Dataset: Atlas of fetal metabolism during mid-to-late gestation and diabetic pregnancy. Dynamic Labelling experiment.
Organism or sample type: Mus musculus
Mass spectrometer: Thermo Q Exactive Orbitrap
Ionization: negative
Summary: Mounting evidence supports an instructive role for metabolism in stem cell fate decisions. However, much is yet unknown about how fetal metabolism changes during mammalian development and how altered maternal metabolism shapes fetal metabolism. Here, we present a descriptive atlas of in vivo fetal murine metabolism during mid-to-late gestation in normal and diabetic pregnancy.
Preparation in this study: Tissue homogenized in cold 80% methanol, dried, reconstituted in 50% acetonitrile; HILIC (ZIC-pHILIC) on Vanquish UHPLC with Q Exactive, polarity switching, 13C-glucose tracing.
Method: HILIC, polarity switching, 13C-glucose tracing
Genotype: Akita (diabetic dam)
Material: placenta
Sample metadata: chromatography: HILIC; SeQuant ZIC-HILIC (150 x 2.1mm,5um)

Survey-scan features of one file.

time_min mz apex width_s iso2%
12.64 520.809 1.1e4 92 -
12.64 180.925 1.1e4 40 -
12.64 234.943 1.1e4 88 -
12.70 208.933 5.2e4 44 -
12.70 298.912 4.0e4 542 -
12.70 292.890 3.8e4 372 -
12.70 286.911 2.9e4 41 -
12.70 210.930 2.2e4 44 -
12.70 259.920 1.2e4 463 -
12.70 288.908 1.1e4 40 -
12.70 262.918 1.0e4 78 -
12.70 293.890 8.7e3 24 -
12.70 250.035 8.2e3 27 -
12.70 416.852 7.4e3 44 -
12.70 125.023 6.5e3 20 -
12.76 198.953 5.0e4 781 -
12.76 297.916 1.1e4 140 -
12.76 330.920 8.5e3 34 -
12.81 145.050 2.6e4 88 -
12.81 176.928 1.0e4 366 -
12.81 172.991 8.5e3 204 -
12.87 502.982 2.3e4 40 -
12.87 432.994 1.4e4 30 -
12.87 255.039 1.0e4 37 -
12.87 292.191 7.7e3 51 -
12.87 264.159 7.6e3 95 -
12.92 203.055 9.2e4 20 -
12.92 372.999 5.9e4 27 -
12.92 374.132 4.1e4 23 -
12.92 440.104 3.5e4 27 -
12.92 327.030 3.5e4 33 -
12.92 141.065 3.2e4 30 -
12.92 412.991 3.0e4 33 -
12.92 205.053 2.8e4 20 -
12.92 225.082 2.4e4 17 -
12.92 480.096 1.9e4 27 -
12.92 541.085 1.9e4 17 -
12.92 393.002 1.8e4 30 -
12.92 604.912 1.2e4 30 -
12.92 110.071 1.2e4 409 -
12.92 260.128 1.1e4 258 -
12.92 423.005 1.1e4 17 -
12.92 588.939 1.0e4 17 -
12.92 299.258 8.4e3 40 -
12.92 141.054 7.3e3 33 -
12.98 357.025 1.9e5 30 -
12.98 265.056 8.8e4 23 -
12.98 397.017 8.3e4 33 -
12.98 459.140 8.3e4 20 -
12.98 115.919 7.6e4 260 -
12.98 419.148 7.3e4 17 -
12.98 251.061 7.3e4 20 -
12.98 353.176 6.7e4 13 -
12.98 181.058 5.8e4 23 -
12.98 146.094 5.5e4 20 -
12.98 143.081 5.5e4 27 -
12.98 525.112 5.3e4 20 -
12.98 300.054 5.3e4 23 -
12.98 269.072 5.3e4 20 -
12.98 287.038 5.1e4 23 -
12.98 223.087 5.0e4 23 -
12.98 307.028 4.9e4 23 -
12.98 356.184 4.6e4 33 -
12.98 230.074 4.0e4 27 -
12.98 334.140 3.7e4 23 -
12.98 565.104 3.6e4 23 -
12.98 329.158 2.9e4 23 -
12.98 199.068 2.6e4 27 -
12.98 267.035 2.5e4 20 -
12.98 455.125 2.4e4 13 -
12.98 263.079 2.4e4 20 -
12.98 433.143 2.3e4 13 -
12.98 205.076 2.3e4 17 -
12.98 448.988 2.3e4 23 -
12.98 457.018 2.3e4 20 -
12.98 321.058 2.0e4 13 -
12.98 477.106 2.0e4 17 -
12.98 475.114 1.9e4 13 -
12.98 631.076 1.8e4 20 -
12.98 406.018 1.8e4 30 -
12.98 427.006 1.6e4 17 -
12.98 582.930 1.6e4 23 -
12.98 389.022 1.5e4 17 -
12.98 435.122 1.5e4 13 -
12.98 379.041 1.5e4 17 -
12.98 504.953 1.5e4 20 -
12.98 301.064 1.3e4 23 -
12.98 343.062 1.1e4 46 -
12.98 581.078 1.1e4 13 -
12.98 560.948 1.1e4 13 -
12.98 466.999 1.1e4 17 -
12.98 510.961 1.0e4 23 -
12.98 341.056 1.0e4 17 -
12.98 262.144 9.8e3 90 -
12.98 363.026 9.5e3 13 -
12.98 461.158 9.4e3 96 -
12.98 263.067 9.1e3 20 -
12.98 331.046 9.0e3 17 -
12.98 226.107 9.0e3 91 -
12.98 221.081 8.8e3 354 -
